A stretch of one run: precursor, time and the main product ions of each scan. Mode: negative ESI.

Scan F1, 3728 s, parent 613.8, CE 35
strong (>30%): 425.3 541.2 542.1 566.8 569.8 577.3 595.3 596.2
medium (5-30%): 377.2 383.0 386.3 399.6 413.2 444.3 482.3 517.1 518.0 523.2 539.0 549.4 555.1 568.0 575.3 582.9 591.5

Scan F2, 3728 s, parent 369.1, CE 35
strong (>30%): 323.1
medium (5-30%): 325.3 332.9 350.3 351.2
weak (<5%): 142.7 183.1 223.0 227.1 233.2 254.9 257.3 262.2 289.3 298.0 301.2 329.2 334.0 336.3 341.4 352.1

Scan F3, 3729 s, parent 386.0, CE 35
strong (>30%): 350.1
medium (5-30%): 367.3 368.3
weak (<5%): 256.1 291.1 318.2 325.3 335.7 338.0 339.1 340.0 342.3 351.2 369.1

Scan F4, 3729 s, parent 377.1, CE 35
strong (>30%): 341.2 359.1
medium (5-30%): 152.9 215.1 331.1 333.3 343.1
weak (<5%): 127.0 139.0 150.9 161.0 179.0 182.7 201.0 249.1 275.3 281.5 287.1 290.2 298.6 303.4 304.8 309.1 315.2 316.3 317.2 318.9 320.0 332.6 336.9 342.3 348.9 350.4 357.3 360.7 362.0

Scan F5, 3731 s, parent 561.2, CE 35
strong (>30%): 291.0 379.6 464.6 471.5 490.0 512.7 515.1 517.5 524.4 525.1 538.0 542.5 543.3
medium (5-30%): 180.3 229.0 246.2 261.4 285.1 311.1 329.1 347.2 386.6 463.3 465.4 470.9 473.5 476.6 516.3 518.1 522.9 538.9

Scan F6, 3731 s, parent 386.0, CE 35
strong (>30%): 350.1
medium (5-30%): 341.4 367.3 368.3
weak (<5%): 159.0 171.5 278.0 306.3 315.1 323.2 324.3 327.4 339.3 342.4 343.2 344.3 348.1 349.1 355.3 360.2 363.6 369.2 370.3

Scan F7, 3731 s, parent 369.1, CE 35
strong (>30%): 323.2 351.4
medium (5-30%): 325.1 326.9 333.3 350.6
weak (<5%): 189.3 223.0 237.2 245.2 251.2 253.1 273.2 281.1 285.1 301.4 309.2 310.1 311.2 321.1 341.1 353.1

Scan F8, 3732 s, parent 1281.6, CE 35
strong (>30%): 1233.7
medium (5-30%): 729.7 1075.6 1245.6 1263.6
weak (<5%): 975.4 1208.2 1251.5

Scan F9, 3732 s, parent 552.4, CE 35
strong (>30%): 462.2 480.0 507.6 514.2 516.1 517.5 531.1 534.5
medium (5-30%): 204.0 258.9 330.3 361.8 369.1 386.9 405.2 408.2 410.9 440.1 447.4 456.3 457.2 467.9 472.0 473.4 492.3 493.3 494.2 495.1 501.1 505.8 506.6 508.4 533.7 535.6

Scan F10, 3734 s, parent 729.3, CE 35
strong (>30%): 683.3
medium (5-30%): 479.5 521.7 673.7 711.3
weak (<5%): 501.2 567.7 593.0 605.4 640.4 665.2 667.3 676.8 678.2 691.8 693.1 699.4 712.6

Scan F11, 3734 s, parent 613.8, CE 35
strong (>30%): 517.1 523.2 552.1 567.1 568.0 577.5 595.3 596.1
medium (5-30%): 219.8 241.2 270.8 282.3 294.5 307.1 340.2 370.8 382.2 444.2 444.8 476.0 485.2 494.9 498.6 509.0 512.2 513.4 545.9 553.3 568.8 570.0 575.1

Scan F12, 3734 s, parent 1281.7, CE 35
strong (>30%): 1233.6
medium (5-30%): 980.5 1010.6 1202.8 1245.7 1263.7
weak (<5%): 909.8 1191.7 1227.7 1251.1

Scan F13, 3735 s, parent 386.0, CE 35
strong (>30%): 350.1
medium (5-30%): 367.3
weak (<5%): 257.3 293.0 305.0 325.2 342.1 343.1 348.0 350.9 368.3

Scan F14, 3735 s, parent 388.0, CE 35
strong (>30%): 341.2 342.2 350.2 352.1
medium (5-30%): 343.1 344.6 351.2 369.4 370.2 371.3
weak (<5%): 177.1 198.0 207.2 258.0 275.8 289.9 292.9 307.2 315.3 326.6 331.2 345.5 353.2 357.7 358.8 373.2

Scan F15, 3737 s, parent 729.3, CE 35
strong (>30%): 683.1
medium (5-30%): 479.5
weak (<5%): 521.4 563.3 591.1 610.1 622.7 646.7 684.6 711.6

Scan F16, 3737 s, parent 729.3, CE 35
strong (>30%): 683.1 684.1
medium (5-30%): 370.2 482.4 522.7 572.5 622.0 630.3 657.0 711.9
weak (<5%): 385.4 454.2 479.4 480.4 588.4 623.7 637.8 656.3 662.4 684.8 694.0 709.5

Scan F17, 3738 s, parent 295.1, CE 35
strong (>30%): 113.0 160.9 248.8 251.2 277.2
medium (5-30%): 86.8 100.9 103.1 114.8 126.9 131.0 133.0 139.0 143.0 145.0 151.2 163.1 169.1 175.1 178.8 187.2 199.3 203.0 205.0 215.0 217.0 233.3 235.0 253.1 259.1 259.9 264.2 265.2 275.0 276.1 279.0

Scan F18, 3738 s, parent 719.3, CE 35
strong (>30%): 479.4
medium (5-30%): 521.5
weak (<5%): 563.3 565.3 605.6 623.7 672.6 673.4 674.0 700.9 710.1

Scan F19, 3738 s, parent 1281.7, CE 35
strong (>30%): 1233.6 1245.7 1263.5
medium (5-30%): 1153.5 1245.0
weak (<5%): 872.6 909.4 1010.1 1105.8 1251.8

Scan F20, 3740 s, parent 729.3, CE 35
strong (>30%): 683.2
medium (5-30%): 479.4 710.9
weak (<5%): 521.5 563.4 579.4 623.2 666.7 693.2

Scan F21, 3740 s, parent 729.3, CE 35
strong (>30%): 683.2 684.2
medium (5-30%): 480.5 624.3 669.4 700.5
weak (<5%): 461.0 479.4 537.2 574.7 592.3 606.6 623.2 643.7 656.6 657.8 670.6 672.2 685.8 687.0 702.5 711.8 715.1

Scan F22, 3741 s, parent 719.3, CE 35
strong (>30%): 479.3
weak (<5%): 521.4 623.1 683.0 701.1 703.8

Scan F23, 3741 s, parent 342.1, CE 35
strong (>30%): 179.0 180.0 323.2 324.3
medium (5-30%): 112.8 119.8 144.2 161.0 162.0 184.9 186.1 199.0 224.2 246.1 257.1 270.1 279.5 280.4 295.9 297.3 298.3 299.1 306.2 307.4 313.7 325.4 326.6
weak (<5%): 119.0 131.8 178.1 200.9 222.7 237.4 255.1 271.3 305.1

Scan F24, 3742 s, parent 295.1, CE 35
strong (>30%): 113.1 115.1 127.0 143.1 161.0 205.1 235.3 249.0 251.2 267.0 277.2
medium (5-30%): 99.0 131.0 145.1 147.1 153.1 157.0 167.0 169.0 175.1 181.1 183.2 199.3 203.1 214.9 217.1 225.2 232.2 234.0 237.1 253.1 259.1 259.9 278.1 279.6 280.3

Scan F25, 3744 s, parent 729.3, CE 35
strong (>30%): 683.2 684.1
medium (5-30%): 480.4 521.2 631.7 654.4 661.7 711.6 720.9
weak (<5%): 282.2 317.2 440.9 459.6 513.8 522.6 563.8 623.1 628.2 646.1 655.9 665.2 686.2 700.0 715.4

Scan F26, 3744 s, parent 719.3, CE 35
strong (>30%): 479.4
weak (<5%): 521.5 664.0 672.7 673.6 683.1

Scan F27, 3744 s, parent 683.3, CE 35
strong (>30%): 479.5
medium (5-30%): 341.2 431.3 521.4 601.2 605.3 660.2
weak (<5%): 515.2 541.1 550.9

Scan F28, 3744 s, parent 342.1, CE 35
strong (>30%): 179.0 323.3 324.3
medium (5-30%): 101.9 112.9 119.1 142.9 143.9 161.0 180.0 183.2 198.9 206.0 227.3 272.1 280.0 281.0 298.4 305.1 306.3 313.3 314.1 325.1 336.2
weak (<5%): 185.2 215.1 216.9 221.1 258.9 259.9 269.7 277.2 284.2 296.1 300.2 315.2

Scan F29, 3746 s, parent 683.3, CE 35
strong (>30%): 479.3
medium (5-30%): 341.3 521.4 563.1 637.0 647.3 664.9 673.7
weak (<5%): 352.3 469.2 478.2 554.7 557.1 581.1 587.5 605.5 609.3 620.2 621.6 622.8 623.6 636.1 639.0 641.1 652.5 655.2 671.5 674.6

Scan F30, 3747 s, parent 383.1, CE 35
strong (>30%): 323.2 341.2
medium (5-30%): 263.2 293.1 337.2 339.3 365.2
weak (<5%): 112.8 167.0 183.3 197.1 239.9 269.3 278.9 285.2 286.9 289.5 295.1 298.9 299.5 303.4 311.0 321.7 325.3 338.4 343.8 347.2 348.3 352.6 353.2 364.1

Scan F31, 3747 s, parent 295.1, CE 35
strong (>30%): 113.1 142.9 161.0 251.2 277.1
medium (5-30%): 96.9 99.0 100.8 118.9 125.1 127.1 132.7 138.9 144.9 169.1 175.2 176.9 189.1 191.2 205.2 209.0 211.3 219.1 222.9 231.1 233.0 234.7 237.0 249.3 253.0 259.2 259.9 267.0 274.3 278.2 279.0

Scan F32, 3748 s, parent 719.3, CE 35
strong (>30%): 479.4 480.4
medium (5-30%): 521.2 683.4
weak (<5%): 460.3 522.3 563.5 573.4 656.1 659.3 673.8 684.3 703.3

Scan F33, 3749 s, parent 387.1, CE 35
strong (>30%): 341.2
medium (5-30%): 351.2 369.2
weak (<5%): 245.0 255.4 285.0 311.4 329.1 343.0 350.1 352.0 353.3 358.9 371.2

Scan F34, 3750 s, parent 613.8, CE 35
strong (>30%): 271.4 521.0 566.4 567.0 568.5 577.1 578.0 595.1 596.5
medium (5-30%): 193.1 244.0 268.0 327.3 371.4 433.2 458.2 473.4 509.1 529.1 541.0 551.9 569.5 575.3 598.1 604.2

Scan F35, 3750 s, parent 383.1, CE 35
strong (>30%): 341.1
medium (5-30%): 263.1 293.0 323.2 337.1 339.3 365.3
weak (<5%): 113.0 161.1 169.0 178.7 185.7 203.0 220.9 223.2 227.2 243.1 271.2 295.1 311.9 319.5 321.2 333.3 347.5 354.2 364.5 366.1

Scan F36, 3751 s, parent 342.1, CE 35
strong (>30%): 114.1 179.1 180.0 298.1 323.3 324.3
medium (5-30%): 102.0 111.2 112.9 119.1 119.9 130.8 142.8 144.0 155.1 161.9 185.2 186.1 213.1 226.9 247.2 267.2 268.2 269.3 279.1 280.2 281.3 282.2 296.2 299.0 304.0 306.3 312.9 314.3 325.4 326.4

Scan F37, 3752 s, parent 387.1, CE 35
strong (>30%): 341.2
medium (5-30%): 351.4 369.3
weak (<5%): 241.2 297.5 315.0 325.3 343.3 350.1 352.1 368.3

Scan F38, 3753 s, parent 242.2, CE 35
strong (>30%): 181.2 225.3
medium (5-30%): 224.4
weak (<5%): 198.1

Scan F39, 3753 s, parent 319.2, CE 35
strong (>30%): 301.2
medium (5-30%): 241.2 257.3 274.9 283.2
weak (<5%): 157.1 181.4 201.2 202.9 207.2 243.2 245.2 259.3 273.1 277.0 283.9 285.2 291.4

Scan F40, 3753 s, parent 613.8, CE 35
strong (>30%): 369.3 497.8 517.4 567.0 595.3
medium (5-30%): 175.1 178.2 207.0 327.1 370.5 386.2 414.9 439.3 451.2 458.9 486.2 518.0 519.3 521.2 540.3 552.9 568.0 570.1 577.2 590.0 591.8 603.7
weak (<5%): 524.2

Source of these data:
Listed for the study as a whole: food metagenome, blank sample
MS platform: LTQ-FT (Thermo Fisher Scientific)
Run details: food: Lactic acid bacteria beverages; organism: food metagenome
Data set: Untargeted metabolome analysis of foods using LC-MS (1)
